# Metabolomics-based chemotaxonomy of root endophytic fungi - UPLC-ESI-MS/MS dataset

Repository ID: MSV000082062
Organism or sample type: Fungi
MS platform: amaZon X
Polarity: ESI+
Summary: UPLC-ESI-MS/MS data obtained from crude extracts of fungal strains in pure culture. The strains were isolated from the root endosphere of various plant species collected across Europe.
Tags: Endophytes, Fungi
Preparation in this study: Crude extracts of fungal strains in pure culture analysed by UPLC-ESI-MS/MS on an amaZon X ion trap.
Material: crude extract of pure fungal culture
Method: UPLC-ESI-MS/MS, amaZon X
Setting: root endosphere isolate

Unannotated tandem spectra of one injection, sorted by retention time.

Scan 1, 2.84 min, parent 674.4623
586.8922 [18]
601.9176 [15]
602.9550 [67]
603.0994 [16]
604.0048 [31]
619.9138 [31]
637.0563 [17]
637.9503 [98]
638.1586 [23]
638.9708 [83]
639.9036 [15]
656.0045 [100]
656.1646 [17]
656.9472 [38]

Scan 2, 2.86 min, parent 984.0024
656.0142 [3]
672.0404 [8]
673.0901 [3]
673.9785 [100]
674.1527 [24]
674.3672 [2]
674.9705 [26]

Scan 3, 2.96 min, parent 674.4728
196.9280 [64]
511.6597 [38]
527.8659 [43]
550.8411 [60]
562.2432 [32]
593.0166 [56]
602.8336 [31]
603.1472 [79]
637.9849 [46]
638.9686 [52]
640.0154 [36]
655.9905 [84]
656.8900 [100]
657.9913 [35]

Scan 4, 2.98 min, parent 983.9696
642.0219 [16]
655.0844 [13]
672.0532 [13]
674.0083 [100]
674.2032 [10]
675.0156 [32]
689.1157 [9]
720.9807 [10]
893.7723 [7]
910.5836 [6]
946.0221 [17]
959.4041 [7]
965.1779 [12]
966.7727 [9]

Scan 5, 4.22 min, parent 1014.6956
562.9392 [24]
580.9402 [22]
581.9382 [7]
582.9718 [7]
658.9891 [16]
676.9800 [6]
693.0139 [9]
694.0226 [25]
695.0044 [100]
695.1368 [9]
696.0264 [17]
801.5267 [11]
801.8583 [7]
802.3304 [6]

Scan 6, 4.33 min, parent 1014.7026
554.8975 [13]
580.9282 [11]
582.8973 [14]
629.9423 [14]
659.0558 [14]
692.9886 [36]
694.9731 [100]
695.1796 [15]
695.9539 [22]
724.0745 [18]
739.7401 [17]
804.5989 [15]
821.3981 [11]
994.5531 [20]

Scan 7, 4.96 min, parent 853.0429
380.1280 [2]
398.1862 [29]
399.1667 [11]
400.2570 [3]
706.4388 [100]
706.6579 [7]
707.4048 [74]
707.6285 [6]
708.4044 [28]
708.5704 [5]
709.4241 [7]

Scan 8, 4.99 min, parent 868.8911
398.1947 [8]
399.0749 [8]
514.9784 [14]
583.9906 [8]
670.0668 [100]
671.0867 [26]
706.3725 [53]
707.3358 [31]
722.3171 [41]
722.5438 [11]
723.3225 [12]
724.3217 [15]
733.1169 [8]
850.4011 [15]

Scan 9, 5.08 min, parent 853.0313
380.2089 [2]
385.1158 [2]
398.1761 [24]
399.1459 [10]
400.1219 [2]
560.2821 [5]
560.5763 [2]
634.8675 [3]
706.4134 [100]
706.7278 [6]
707.4257 [74]
708.4041 [31]

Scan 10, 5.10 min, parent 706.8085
339.9905 [4]
368.3032 [3]
380.0973 [11]
385.0222 [4]
398.1027 [28]
399.1375 [13]
399.3423 [4]
400.1784 [3]
560.2847 [100]
561.2777 [34]
562.3107 [14]
643.0532 [6]
664.0537 [4]
689.9598 [4]

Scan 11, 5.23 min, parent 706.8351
255.3031 [28]
299.8961 [18]
301.8029 [15]
316.0215 [25]
317.2116 [17]
380.0741 [21]
386.9898 [11]
398.2182 [23]
464.7714 [16]
531.1163 [24]
560.2235 [100]
562.1841 [18]
688.9908 [35]
689.9730 [19]

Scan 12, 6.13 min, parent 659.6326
305.9078 [4]
348.0932 [3]
354.0182 [4]
440.8702 [3]
510.1157 [3]
616.2933 [5]
623.1715 [12]
624.1272 [7]
624.2834 [3]
625.2538 [4]
641.2126 [100]
641.5050 [3]
642.2427 [36]
643.2621 [7]

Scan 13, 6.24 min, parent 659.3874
205.0216 [3]
271.1781 [5]
305.9112 [3]
336.0414 [3]
418.0217 [5]
497.1945 [4]
616.0841 [3]
623.1274 [18]
623.3995 [3]
624.1341 [8]
640.2136 [5]
641.2103 [100]
642.2334 [33]
643.1707 [7]

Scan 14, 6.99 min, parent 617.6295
175.0286 [13]
209.0497 [9]
216.9843 [8]
226.1691 [13]
310.0560 [15]
338.0257 [69]
339.0816 [8]
425.0184 [42]
426.0653 [20]
443.0612 [100]
444.0627 [12]
512.1916 [25]
599.1995 [16]
600.1649 [14]

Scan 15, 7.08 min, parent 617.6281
235.2088 [11]
246.8031 [11]
271.8350 [12]
309.9575 [22]
338.0344 [10]
338.2141 [17]
407.1162 [7]
424.9277 [14]
443.0250 [100]
444.0508 [21]
446.8042 [12]
511.9605 [17]
600.2864 [22]
601.0034 [9]

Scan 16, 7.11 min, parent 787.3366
369.8991 [33]
381.8054 [60]
401.0218 [31]
420.0560 [39]
709.1163 [32]
721.9013 [51]
724.7412 [29]
728.1800 [57]
741.3972 [28]
746.1343 [100]
747.2056 [56]
762.8031 [36]
763.9470 [56]
769.1937 [40]

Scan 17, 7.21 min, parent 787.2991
461.5254 [92]
651.9841 [78]
652.9595 [56]
704.5215 [50]
710.9282 [72]
722.0223 [40]
724.4937 [39]
727.0153 [66]
750.2094 [53]
750.9006 [34]
751.9905 [35]
766.2408 [100]
767.8654 [35]
769.1073 [99]

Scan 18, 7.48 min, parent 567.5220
512.9576 [9]
513.1885 [3]
513.9344 [4]
530.9724 [54]
531.9872 [23]
532.9430 [7]
548.9970 [100]
550.0129 [33]
551.0315 [4]

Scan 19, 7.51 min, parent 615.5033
270.0944 [7]
281.9592 [8]
286.1468 [8]
287.9417 [9]
305.9269 [8]
352.1471 [6]
397.2175 [8]
453.9409 [11]
456.3352 [7]
466.0841 [8]
571.1118 [68]
597.1506 [100]
598.2214 [54]
599.2754 [8]

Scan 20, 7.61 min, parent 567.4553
512.9858 [7]
514.0128 [3]
514.9982 [2]
530.9720 [100]
531.5506 [3]
531.9863 [35]
532.9800 [11]
549.0006 [77]
550.0419 [24]

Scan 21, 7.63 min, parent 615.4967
268.1154 [26]
309.9772 [97]
437.0856 [40]
466.1155 [94]
485.1781 [49]
486.8966 [33]
503.0533 [50]
510.0243 [19]
561.2113 [71]
571.1163 [54]
596.1162 [22]
596.4002 [33]
597.2441 [100]
599.0840 [21]

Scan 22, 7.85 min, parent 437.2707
168.9903 [18]
242.9264 [8]
261.8654 [18]
302.9103 [100]
303.0335 [25]
303.8647 [7]

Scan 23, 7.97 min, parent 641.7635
287.9187 [9]
288.9156 [3]
305.9261 [5]
354.0424 [3]
423.0526 [3]
480.1069 [4]
492.0655 [4]
493.1299 [4]
597.1962 [19]
598.1897 [7]
614.3295 [3]
623.2037 [100]
624.2118 [38]
625.2680 [11]

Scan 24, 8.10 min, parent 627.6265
271.9452 [10]
272.9182 [12]
289.9807 [26]
310.0227 [7]
338.0618 [25]
356.0359 [9]
441.0077 [7]
522.1582 [11]
582.1885 [25]
583.1758 [8]
609.3035 [16]
610.1833 [100]
611.2134 [32]
612.1637 [10]

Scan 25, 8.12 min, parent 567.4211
513.0361 [5]
513.9703 [4]
514.8972 [3]
531.0023 [55]
531.9266 [12]
532.9081 [4]
533.0978 [3]
547.9044 [4]
549.0031 [100]
550.0106 [25]
551.0068 [7]

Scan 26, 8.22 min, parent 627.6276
271.9672 [8]
272.9279 [7]
289.9484 [15]
310.1272 [6]
338.0419 [29]
339.0152 [6]
356.0341 [7]
481.0261 [8]
522.1604 [17]
582.1863 [26]
583.2206 [18]
609.2421 [16]
610.2019 [100]
611.1676 [30]

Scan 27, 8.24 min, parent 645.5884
253.0941 [3]
289.9064 [8]
295.0811 [6]
311.0562 [3]
313.0365 [23]
339.0728 [3]
370.0530 [5]
512.0536 [6]
547.0535 [4]
582.0529 [3]
627.2346 [100]
628.1840 [38]
629.2150 [6]
631.0372 [4]

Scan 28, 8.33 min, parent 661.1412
225.0738 [7]
229.0816 [5]
267.0584 [10]
267.9994 [4]
277.0612 [8]
295.0742 [12]
313.0136 [100]
314.0085 [21]
331.0089 [10]
332.0317 [7]
625.4282 [3]
626.3233 [5]
641.2518 [5]
643.3544 [5]

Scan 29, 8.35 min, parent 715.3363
339.9309 [25]
340.9471 [17]
349.0852 [17]
383.8988 [100]
384.9443 [27]
385.9338 [46]
386.9439 [20]
484.0544 [13]
633.2139 [12]
670.2026 [18]
679.1478 [12]
683.2227 [17]
696.1607 [39]
697.2297 [19]

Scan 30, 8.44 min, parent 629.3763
274.0263 [19]
274.9910 [46]
291.9825 [52]
338.0673 [24]
356.0910 [10]
425.0359 [19]
496.1565 [14]
524.1746 [34]
542.1450 [12]
585.2219 [9]
601.2615 [14]
611.2640 [100]
612.2264 [98]
613.2081 [24]

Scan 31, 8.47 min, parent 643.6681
268.9644 [3]
287.9701 [15]
288.9776 [5]
305.9628 [9]
338.0901 [4]
425.0529 [4]
482.1449 [3]
494.1460 [7]
599.2662 [33]
600.2344 [11]
615.2657 [4]
625.2267 [100]
626.1847 [38]
627.2529 [6]

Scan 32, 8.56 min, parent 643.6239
269.9436 [2]
287.9487 [16]
305.9343 [13]
338.0706 [6]
425.1063 [5]
482.1053 [7]
494.1447 [8]
538.1069 [3]
599.2658 [35]
600.2344 [9]
615.2241 [5]
625.2419 [100]
626.1910 [33]
627.1516 [5]

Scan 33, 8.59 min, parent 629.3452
273.9512 [13]
274.9561 [26]
291.9432 [27]
338.0369 [15]
355.9717 [9]
424.9966 [11]
484.1252 [11]
524.0854 [23]
542.1042 [10]
601.2804 [14]
610.1323 [11]
611.2174 [100]
612.2037 [56]
613.2784 [14]

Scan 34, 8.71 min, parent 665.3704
196.9182 [6]
327.8574 [7]
334.8407 [5]
360.0269 [16]
437.0608 [9]
504.1254 [7]
516.1188 [21]
517.1356 [10]
534.1349 [100]
535.1052 [27]
536.2181 [6]
560.1658 [17]
621.2399 [15]
647.2187 [8]

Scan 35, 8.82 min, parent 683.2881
288.8657 [6]
336.0441 [12]
352.7014 [11]
353.0432 [100]
354.0143 [28]
355.9281 [7]
374.0096 [7]
377.0743 [9]
378.0163 [7]
386.7892 [7]
407.5011 [10]
663.2967 [7]
664.3593 [60]
665.3250 [24]

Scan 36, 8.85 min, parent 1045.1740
365.9632 [9]
381.9528 [6]
383.9557 [100]
384.9470 [22]
385.9684 [10]
696.2230 [12]
697.1973 [6]
712.2114 [9]
713.3412 [20]
714.2148 [58]
714.6895 [8]
715.2933 [53]
716.2459 [8]
1026.3887 [15]

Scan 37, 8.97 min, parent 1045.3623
339.9727 [11]
365.9452 [10]
383.9103 [100]
384.9321 [27]
385.8950 [16]
696.2542 [14]
713.3174 [11]
713.7664 [28]
714.2243 [64]
714.8455 [14]
715.2524 [83]
716.2638 [18]
1026.3821 [22]
1027.3845 [10]

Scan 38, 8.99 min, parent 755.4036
339.9377 [10]
365.9536 [8]
381.9884 [4]
383.9339 [64]
384.9228 [14]
385.9151 [19]
386.9209 [6]
696.3036 [7]
712.4995 [5]
713.0640 [9]
713.5793 [22]
714.1773 [100]
715.1713 [34]
753.4462 [6]

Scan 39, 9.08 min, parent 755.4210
339.9362 [4]
365.9271 [7]
383.9004 [41]
384.8994 [11]
385.9487 [13]
652.3161 [10]
696.2328 [9]
713.1128 [19]
713.3165 [5]
714.1747 [100]
714.8708 [24]
715.1673 [28]
732.0099 [5]
733.5681 [4]

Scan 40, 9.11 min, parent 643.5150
226.1223 [6]
274.9753 [7]
287.8802 [12]
292.0298 [7]
305.9661 [9]
399.0844 [5]
425.1531 [9]
494.1078 [7]
598.2036 [6]
599.2374 [25]
615.2783 [11]
625.2476 [100]
626.2308 [48]
627.1829 [7]

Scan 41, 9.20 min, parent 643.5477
287.9170 [22]
290.9591 [8]
305.9799 [16]
306.9352 [6]
338.0308 [7]
339.0248 [9]
425.0623 [7]
482.0626 [7]
551.1156 [6]
581.1874 [6]
599.2512 [45]
600.3463 [7]
625.2274 [100]
626.1459 [29]

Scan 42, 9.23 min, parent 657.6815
282.8997 [3]
287.9546 [9]
305.9453 [10]
324.0488 [3]
352.0503 [7]
370.0374 [3]
497.0678 [4]
612.2852 [7]
613.2869 [30]
614.2864 [11]
629.2273 [7]
639.2537 [100]
640.2096 [45]
641.2163 [5]

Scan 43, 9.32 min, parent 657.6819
287.8509 [18]
323.9905 [16]
325.8658 [11]
331.9908 [10]
352.1103 [9]
369.7505 [18]
441.3026 [9]
496.1784 [17]
496.3708 [13]
516.1473 [12]
613.2767 [12]
638.9092 [14]
639.2847 [100]
640.1674 [52]

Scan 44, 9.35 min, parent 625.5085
258.9983 [63]
271.9916 [52]
277.0372 [100]
278.0098 [57]
313.0006 [52]
315.0530 [59]
383.9280 [53]
453.2143 [44]
482.0093 [45]
579.0846 [75]
583.1853 [62]
584.8052 [47]
599.3140 [44]
607.2476 [77]

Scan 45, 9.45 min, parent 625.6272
219.1152 [53]
231.0217 [100]
303.1776 [44]
379.1157 [68]
390.9902 [40]
418.8341 [41]
435.0534 [54]
482.9286 [50]
535.0219 [64]
536.0847 [76]
556.7101 [47]
576.5226 [37]
581.8983 [73]
589.2719 [48]

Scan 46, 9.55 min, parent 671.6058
241.8190 [3]
287.9028 [11]
305.8703 [6]
306.9438 [5]
338.1639 [7]
366.0966 [7]
453.1371 [7]
536.1069 [4]
609.2845 [5]
627.2087 [30]
628.2451 [6]
653.2218 [100]
654.3329 [28]
655.2844 [8]

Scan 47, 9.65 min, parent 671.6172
269.0844 [15]
280.7406 [19]
287.9205 [22]
374.8972 [22]
406.2112 [13]
611.1785 [16]
616.1157 [28]
624.0846 [18]
627.2226 [18]
628.1307 [30]
651.1782 [17]
653.2767 [100]
654.1288 [17]
654.3025 [18]

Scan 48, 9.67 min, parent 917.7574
326.2744 [30]
561.0681 [26]
562.1113 [7]
579.1031 [100]
580.1151 [24]
683.4387 [2]
898.4872 [2]
899.3438 [9]
900.1234 [3]
900.4437 [7]
901.5063 [5]

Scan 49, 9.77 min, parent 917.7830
510.1718 [15]
520.2405 [14]
560.9991 [34]
562.0085 [23]
579.1099 [100]
580.0660 [38]
580.2391 [9]
593.3344 [11]
687.1785 [12]
697.8699 [11]
871.0233 [15]
881.0258 [18]
899.5787 [26]
915.8970 [10]

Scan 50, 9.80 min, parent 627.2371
209.0845 [98]
271.8970 [25]
339.9290 [50]
380.8654 [34]
385.9900 [32]
398.2719 [62]
398.8351 [100]
466.0848 [61]
495.0841 [99]
503.0845 [55]
553.0533 [66]
584.8669 [89]
598.4907 [34]
621.2255 [44]

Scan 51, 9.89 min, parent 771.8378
273.0542 [14]
330.9894 [20]
346.9976 [14]
374.9677 [11]
418.9945 [20]
507.1346 [51]
508.1354 [14]
523.1412 [43]
551.1947 [13]
645.2266 [42]
646.2734 [13]
685.3029 [100]
686.2491 [48]
687.3729 [11]

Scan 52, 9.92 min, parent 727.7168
286.7637 [9]
286.9949 [9]
315.0341 [8]
331.0837 [8]
374.9654 [15]
419.0048 [14]
463.0064 [35]
463.9611 [11]
478.9648 [16]
480.0479 [10]
601.1732 [38]
641.2701 [100]
642.2690 [43]
643.2868 [8]

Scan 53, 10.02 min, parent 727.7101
323.9595 [24]
330.8252 [21]
397.0219 [27]
428.9279 [30]
463.0902 [91]
465.2165 [25]
509.1788 [20]
516.0870 [25]
601.2143 [37]
641.2500 [100]
642.1722 [64]
670.2405 [19]
699.7526 [28]
710.3176 [20]

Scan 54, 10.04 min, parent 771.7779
233.0531 [67]
273.1158 [30]
314.8807 [29]
418.9467 [36]
419.9930 [51]
507.0789 [35]
543.8658 [44]
645.3176 [31]
685.2975 [100]
688.0216 [36]
726.3969 [35]
739.4279 [37]
754.2097 [36]
756.0231 [49]

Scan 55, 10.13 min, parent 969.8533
543.0941 [2]
561.1260 [38]
562.1297 [13]
579.1355 [100]
580.0836 [28]
951.5394 [12]
952.5104 [9]

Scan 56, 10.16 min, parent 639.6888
196.9282 [24]
374.9916 [22]
483.1154 [33]
512.8664 [23]
513.1153 [100]
514.1781 [21]
553.1404 [60]
559.3358 [22]
562.1781 [39]
571.0973 [46]
577.9288 [28]
621.5824 [18]
623.1030 [48]
631.4595 [19]

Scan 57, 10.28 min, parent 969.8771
510.1184 [4]
561.0527 [50]
562.0244 [11]
563.0808 [5]
579.1021 [100]
580.0938 [30]
643.2335 [6]
912.3894 [5]
933.5282 [7]
946.4904 [4]
951.5361 [11]
952.0547 [4]
952.4554 [12]
960.0844 [4]

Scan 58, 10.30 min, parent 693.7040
315.1167 [17]
414.0559 [17]
431.4464 [18]
481.9592 [34]
552.1485 [13]
565.2448 [14]
580.2716 [13]
611.3666 [28]
649.3154 [13]
657.1801 [14]
673.8342 [17]
674.1356 [29]
675.0786 [18]
675.3845 [100]

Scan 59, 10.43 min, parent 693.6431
251.9594 [35]
295.0840 [100]
312.9726 [75]
321.0240 [60]
435.1157 [59]
504.9906 [81]
551.3015 [48]
574.1467 [57]
609.8032 [33]
647.3737 [96]
649.0840 [33]
659.9907 [41]
673.9913 [45]
675.3959 [97]

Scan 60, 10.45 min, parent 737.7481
341.0533 [34]
420.9904 [49]
449.0845 [35]
497.5531 [50]
528.2405 [44]
591.8971 [43]
597.1519 [43]
620.2407 [32]
654.9592 [39]
665.9594 [52]
681.7721 [42]
704.0538 [100]
719.1964 [76]
719.3942 [86]

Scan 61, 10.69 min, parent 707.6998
340.9595 [5]
359.0217 [4]
359.8345 [3]
417.2094 [5]
450.9595 [4]
507.0221 [4]
525.1239 [100]
526.1318 [40]
527.1914 [4]
614.3411 [4]
646.3898 [7]
663.3956 [7]
671.2720 [4]
688.4323 [8]

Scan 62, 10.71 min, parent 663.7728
390.9607 [4]
420.0542 [4]
438.1051 [7]
462.9905 [3]
481.0770 [100]
482.0790 [27]
483.1279 [6]
492.1896 [4]
546.0848 [4]
551.1605 [6]
576.3593 [3]
589.2093 [5]
607.3217 [4]
619.2508 [3]

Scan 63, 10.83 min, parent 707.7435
313.0843 [46]
359.1158 [28]
375.3545 [20]
409.1154 [46]
463.9283 [35]
475.2722 [38]
500.5222 [100]
524.9430 [54]
604.7595 [34]
624.0224 [31]
645.2094 [44]
672.1161 [23]
673.1794 [20]
688.3698 [22]

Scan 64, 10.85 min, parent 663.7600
212.9906 [47]
481.0147 [84]
490.9283 [54]
491.1834 [61]
503.1468 [51]
523.3790 [47]
551.2260 [44]
552.2527 [53]
594.6153 [49]
623.4904 [100]
626.2744 [81]
630.3972 [53]
644.3552 [61]
647.4595 [66]

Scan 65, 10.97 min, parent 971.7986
561.0823 [25]
562.0340 [15]
579.1105 [61]
580.2264 [22]
627.1789 [10]
660.1929 [11]
693.0736 [12]
861.8035 [10]
873.5263 [16]
885.2098 [11]
953.4525 [100]
953.8732 [11]
954.5027 [56]
955.5921 [20]

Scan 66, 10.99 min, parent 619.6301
237.8359 [29]
269.1154 [29]
303.8336 [23]
334.0534 [29]
408.0225 [36]
434.8341 [21]
490.0216 [54]
513.2410 [62]
536.1783 [38]
560.0859 [58]
572.2369 [100]
575.2401 [28]
601.5243 [22]
602.3472 [71]

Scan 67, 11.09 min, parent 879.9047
436.0226 [19]
612.5263 [19]
623.4106 [16]
625.4907 [15]
659.3350 [21]
716.1594 [20]
743.5225 [31]
797.3026 [100]
798.1906 [31]
799.1458 [20]
799.3337 [46]
805.3990 [15]
843.4269 [16]
861.3330 [20]

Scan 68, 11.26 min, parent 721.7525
309.1783 [6]
370.0219 [5]
405.9282 [8]
465.9987 [8]
523.1415 [6]
525.0964 [100]
526.1021 [34]
579.2859 [8]
637.9291 [7]
638.3319 [9]
639.9295 [7]
643.4094 [6]
701.4919 [6]
702.3551 [9]

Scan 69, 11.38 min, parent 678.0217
258.8991 [19]
327.9521 [15]
328.8795 [30]
329.0769 [17]
460.9952 [24]
462.4056 [15]
462.9315 [22]
481.0807 [100]
482.0438 [30]
537.2413 [17]
579.1423 [30]
597.1970 [73]
598.1486 [58]
658.2819 [20]

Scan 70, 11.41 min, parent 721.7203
365.9282 [55]
389.8198 [86]
397.0842 [90]
481.9591 [65]
489.1783 [55]
525.0573 [82]
526.0675 [62]
526.9912 [70]
559.1127 [77]
622.5294 [64]
629.5375 [79]
641.5004 [55]
670.2095 [96]
703.3780 [100]

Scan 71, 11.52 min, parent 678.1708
393.0326 [4]
460.9705 [15]
461.9836 [5]
463.0389 [8]
476.1469 [4]
580.1021 [4]
595.0994 [5]
595.8840 [5]
597.1975 [100]
597.8969 [8]
598.2250 [25]
599.1174 [8]
636.2549 [5]
658.2708 [4]

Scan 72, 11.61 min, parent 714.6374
309.9590 [2]
366.0511 [3]
622.3926 [3]
623.4360 [3]
638.4327 [3]
640.3570 [42]
641.3514 [28]
694.5385 [6]
695.6129 [6]
696.3898 [100]
696.9000 [9]
697.3305 [31]

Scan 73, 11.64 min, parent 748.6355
271.8162 [6]
353.1110 [8]
387.8980 [5]
389.0321 [7]
436.0274 [5]
443.0101 [4]
462.0511 [8]
510.0574 [100]
511.0349 [32]
591.4072 [12]
674.3532 [5]
675.3221 [6]
700.4244 [7]
701.4585 [5]

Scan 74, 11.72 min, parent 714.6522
313.1017 [4]
365.9700 [5]
433.0768 [3]
435.1389 [2]
622.3383 [2]
623.2685 [4]
640.3557 [54]
641.3735 [31]
642.3796 [5]
695.4262 [10]
695.5923 [3]
696.3779 [100]
697.3657 [38]
698.3867 [3]

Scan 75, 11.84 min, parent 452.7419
170.1158 [5]
172.0919 [3]
184.1831 [6]
185.1505 [3]
310.2419 [17]
311.2719 [4]
312.1851 [100]
313.2195 [23]
314.0500 [2]

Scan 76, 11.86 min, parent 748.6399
379.1779 [14]
386.8069 [15]
458.7403 [15]
465.1143 [20]
510.0538 [100]
665.2106 [17]
666.0618 [16]
667.0652 [23]
701.4778 [21]
705.2720 [22]
727.9107 [37]
729.4598 [16]
730.6069 [18]
731.3863 [15]

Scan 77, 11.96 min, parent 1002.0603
687.3983 [14]
699.3877 [13]
717.4304 [29]
759.6182 [16]
771.4886 [12]
853.6088 [16]
854.5250 [11]
871.5920 [35]
872.5389 [22]
895.6512 [14]
913.6648 [100]
914.6580 [69]
915.6017 [17]
983.7344 [25]

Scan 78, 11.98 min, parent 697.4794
266.2405 [15]
268.9283 [13]
301.9907 [20]
314.9282 [12]
393.1796 [12]
422.0218 [27]
426.9908 [15]
434.0142 [40]
441.0220 [19]
447.1474 [12]
616.0549 [17]
662.8057 [11]
680.2407 [19]
680.5887 [100]

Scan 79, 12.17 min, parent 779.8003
401.0823 [42]
429.2407 [32]
434.1745 [40]
434.9908 [33]
436.0845 [33]
513.1782 [43]
606.3224 [100]
633.3881 [35]
652.3095 [67]
666.3341 [51]
679.3970 [27]
733.0853 [42]
735.3975 [27]
751.8974 [37]

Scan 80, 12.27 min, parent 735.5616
267.1053 [85]
274.9377 [61]
295.1103 [77]
372.8345 [45]
420.9382 [49]
563.0959 [66]
589.2436 [100]
634.2422 [49]
636.1567 [69]
639.5845 [71]
654.2736 [46]
672.2360 [84]
716.4556 [76]
735.5569 [97]

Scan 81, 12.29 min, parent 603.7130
191.0844 [23]
334.0534 [19]
352.2093 [17]
353.0250 [32]
402.9908 [19]
410.8968 [22]
433.2317 [24]
457.1158 [22]
483.1398 [17]
519.9924 [35]
523.1038 [100]
584.2407 [18]
587.3030 [18]
588.8969 [19]

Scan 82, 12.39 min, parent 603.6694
279.1781 [42]
293.0844 [30]
333.9895 [23]
349.1462 [34]
377.3972 [37]
381.1168 [63]
433.0766 [44]
473.3333 [18]
523.2028 [66]
531.2196 [100]
566.5675 [21]
585.0543 [26]
585.3494 [43]
601.7433 [35]

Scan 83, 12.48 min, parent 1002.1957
605.2980 [18]
687.4879 [23]
699.4032 [23]
717.3910 [28]
741.4563 [22]
759.4236 [28]
853.6011 [27]
871.5744 [60]
872.5713 [32]
873.5311 [22]
913.5954 [100]
914.6570 [54]
915.6135 [16]
983.6839 [28]

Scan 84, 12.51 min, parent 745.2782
334.9938 [26]
336.0191 [14]
433.0905 [20]
445.0401 [8]
463.1029 [100]
464.0789 [27]
489.1991 [8]
571.2172 [10]
573.4571 [11]
603.4767 [21]
604.4287 [8]
616.3134 [12]
635.2891 [11]
727.3846 [12]

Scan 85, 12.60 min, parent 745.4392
335.0424 [29]
335.9932 [10]
355.0533 [8]
433.0821 [25]
434.0023 [8]
463.1124 [100]
464.0927 [22]
465.1589 [7]
489.1837 [10]
608.1787 [5]
615.4410 [9]
657.3502 [8]
727.4664 [13]
728.5265 [5]

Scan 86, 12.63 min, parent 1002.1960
605.3269 [26]
687.4573 [30]
699.3862 [30]
717.4246 [43]
719.4466 [34]
759.4789 [46]
853.6103 [59]
854.5384 [22]
871.5945 [87]
872.6151 [47]
873.5629 [51]
913.6329 [100]
914.6422 [65]
983.7365 [46]

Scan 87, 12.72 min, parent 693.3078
309.8353 [7]
445.0915 [6]
461.0703 [16]
551.3517 [6]
564.2244 [7]
578.8342 [10]
579.1700 [65]
579.7178 [8]
580.1766 [63]
581.1045 [24]
611.2125 [76]
612.2053 [100]
613.2009 [32]
614.2034 [6]

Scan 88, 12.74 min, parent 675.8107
335.1273 [6]
391.0574 [3]
431.0858 [5]
489.3349 [4]
517.3365 [4]
545.4399 [4]
546.2085 [10]
547.3060 [100]
548.2474 [41]
549.3282 [8]
629.2854 [4]
657.4052 [10]
658.3570 [4]
659.2525 [6]

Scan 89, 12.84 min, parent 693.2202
377.0171 [71]
435.0070 [100]
437.1232 [33]
549.1487 [51]
561.2869 [45]
564.1646 [31]
579.2445 [37]
580.1635 [75]
612.1180 [26]
619.3656 [45]
645.3287 [26]
647.4380 [27]
673.5098 [33]
676.4008 [45]

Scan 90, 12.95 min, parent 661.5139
195.0458 [47]
348.7719 [55]
405.1263 [80]
415.3431 [45]
416.2094 [41]
489.2700 [100]
515.0529 [43]
531.3268 [75]
547.2561 [75]
578.2093 [64]
581.2665 [49]
597.4192 [67]
643.4521 [55]
644.5510 [71]

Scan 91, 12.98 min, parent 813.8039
501.2595 [8]
557.2372 [17]
558.2172 [11]
629.4339 [10]
630.4703 [7]
655.4240 [7]
683.4543 [14]
684.4509 [16]
685.4781 [8]
725.4644 [100]
726.4595 [47]
727.4787 [9]
795.5571 [49]
796.5438 [37]
